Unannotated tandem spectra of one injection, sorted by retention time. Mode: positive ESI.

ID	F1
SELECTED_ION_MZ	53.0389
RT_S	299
Peak;m/z;RA
1;50.0154;26
2;51.0233;66
3;53.0389;999
END

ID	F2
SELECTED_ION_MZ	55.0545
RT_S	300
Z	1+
Peak;m/z;RA
1;53.0025;150
2;53.0389;359
3;55.0545;999
END

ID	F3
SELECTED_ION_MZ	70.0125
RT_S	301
Peak;m/z;RA
1;56.9650;999
2;58.5047;43
3;67.5099;219
END

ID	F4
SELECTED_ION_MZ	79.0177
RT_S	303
Peak;m/z;RA
1;53.0025;140
2;53.0389;61
3;55.0181;51
4;56.9650;999
5;67.5099;200
6;76.5151;228
END

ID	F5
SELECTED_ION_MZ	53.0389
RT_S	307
Peak;m/z;RA
1;50.0155;34
2;51.0233;75
3;53.0389;999
END

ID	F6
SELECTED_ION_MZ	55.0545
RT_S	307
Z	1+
Peak;m/z;RA
1;51.0233;15
2;53.0025;163
3;53.0389;377
4;55.0545;999
END

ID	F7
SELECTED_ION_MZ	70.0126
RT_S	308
Peak;m/z;RA
1;56.9651;999
2;58.5047;36
3;67.5100;275
END

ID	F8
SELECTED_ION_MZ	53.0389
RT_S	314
Peak;m/z;RA
1;50.0154;24
2;51.0233;73
3;53.0389;999
END

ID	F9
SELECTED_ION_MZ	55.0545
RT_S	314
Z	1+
Peak;m/z;RA
1;51.0233;19
2;53.0025;147
3;53.0389;361
4;55.0545;999
END

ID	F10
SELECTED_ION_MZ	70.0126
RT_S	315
Peak;m/z;RA
1;56.9651;999
2;67.5100;264
END

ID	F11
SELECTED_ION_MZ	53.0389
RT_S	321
Peak;m/z;RA
1;50.0155;28
2;51.0232;74
3;53.0389;999
END

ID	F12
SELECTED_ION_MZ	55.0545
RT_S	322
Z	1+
Peak;m/z;RA
1;51.0232;18
2;53.0025;148
3;53.0389;360
4;55.0545;999
END

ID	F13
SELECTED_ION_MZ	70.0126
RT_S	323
Peak;m/z;RA
1;56.9651;999
2;67.5099;226
END

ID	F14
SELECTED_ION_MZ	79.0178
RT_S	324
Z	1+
Peak;m/z;RA
1;53.0025;154
2;53.0389;77
3;55.0182;50
4;56.9650;999
5;67.5099;235
6;76.5151;251
7;79.0213;32
END

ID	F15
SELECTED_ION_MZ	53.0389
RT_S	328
Peak;m/z;RA
1;50.0155;21
2;51.0233;79
3;53.0389;999
END

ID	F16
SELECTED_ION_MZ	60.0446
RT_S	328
Peak;m/z;RA
1;59.9611;10
2;60.0446;947
3;60.0527;999
4;60.0810;565
END

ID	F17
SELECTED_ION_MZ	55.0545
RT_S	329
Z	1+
Peak;m/z;RA
1;51.0233;21
2;53.0025;171
3;53.0389;388
4;55.0545;999
END

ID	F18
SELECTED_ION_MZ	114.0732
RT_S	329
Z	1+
Peak;m/z;RA
1;72.0808;71
2;72.9371;999
3;73.0468;127
4;90.9476;639
5;91.0573;523
6;108.9582;165
END

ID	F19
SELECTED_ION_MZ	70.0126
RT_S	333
Peak;m/z;RA
1;56.9650;999
2;58.5046;42
3;67.5100;202
END

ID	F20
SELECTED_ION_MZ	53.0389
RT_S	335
Peak;m/z;RA
1;50.0155;28
2;51.0233;86
3;53.0389;999
END

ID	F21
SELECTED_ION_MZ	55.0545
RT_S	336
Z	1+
Peak;m/z;RA
1;51.0233;15
2;53.0025;175
3;53.0389;374
4;55.0545;999
END

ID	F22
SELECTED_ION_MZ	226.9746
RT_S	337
Peak;m/z;RA
1;198.9796;169
2;200.9961;45
3;216.9904;999
4;226.9741;39
END

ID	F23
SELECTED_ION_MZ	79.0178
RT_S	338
Peak;m/z;RA
1;53.0025;184
2;53.0389;100
3;55.0182;36
4;56.9650;999
5;58.5048;38
6;67.5100;228
7;76.5151;239
8;79.0210;34
END

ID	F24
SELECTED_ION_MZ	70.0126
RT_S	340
Peak;m/z;RA
1;56.9651;999
2;58.5048;40
3;67.5099;160
END

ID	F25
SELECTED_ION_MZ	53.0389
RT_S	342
Peak;m/z;RA
1;50.0155;26
2;51.0233;88
3;53.0389;999
END

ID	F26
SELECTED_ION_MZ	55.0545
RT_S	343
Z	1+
Peak;m/z;RA
1;51.0234;19
2;53.0025;155
3;53.0389;361
4;55.0545;999
END

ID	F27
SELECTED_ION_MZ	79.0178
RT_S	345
Peak;m/z;RA
1;51.0232;31
2;53.0025;106
3;53.0390;75
4;55.0182;39
5;56.9650;999
6;58.5048;33
7;67.5099;203
8;76.5151;293
END

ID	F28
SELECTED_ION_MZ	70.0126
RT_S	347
Peak;m/z;RA
1;56.9650;999
2;67.5100;197
END

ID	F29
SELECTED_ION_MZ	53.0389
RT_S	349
Peak;m/z;RA
1;50.0155;25
2;51.0233;77
3;53.0389;999
END

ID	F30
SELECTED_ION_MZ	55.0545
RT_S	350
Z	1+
Peak;m/z;RA
1;51.0234;20
2;53.0025;155
3;53.0389;383
4;55.0545;999
END

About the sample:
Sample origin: Homo sapiens
Sample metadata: treatment: omnivore diet; material: stool; method: LC-MS/MS positive, data-dependent MS2 setting IE0; extract: lyophilized
Project: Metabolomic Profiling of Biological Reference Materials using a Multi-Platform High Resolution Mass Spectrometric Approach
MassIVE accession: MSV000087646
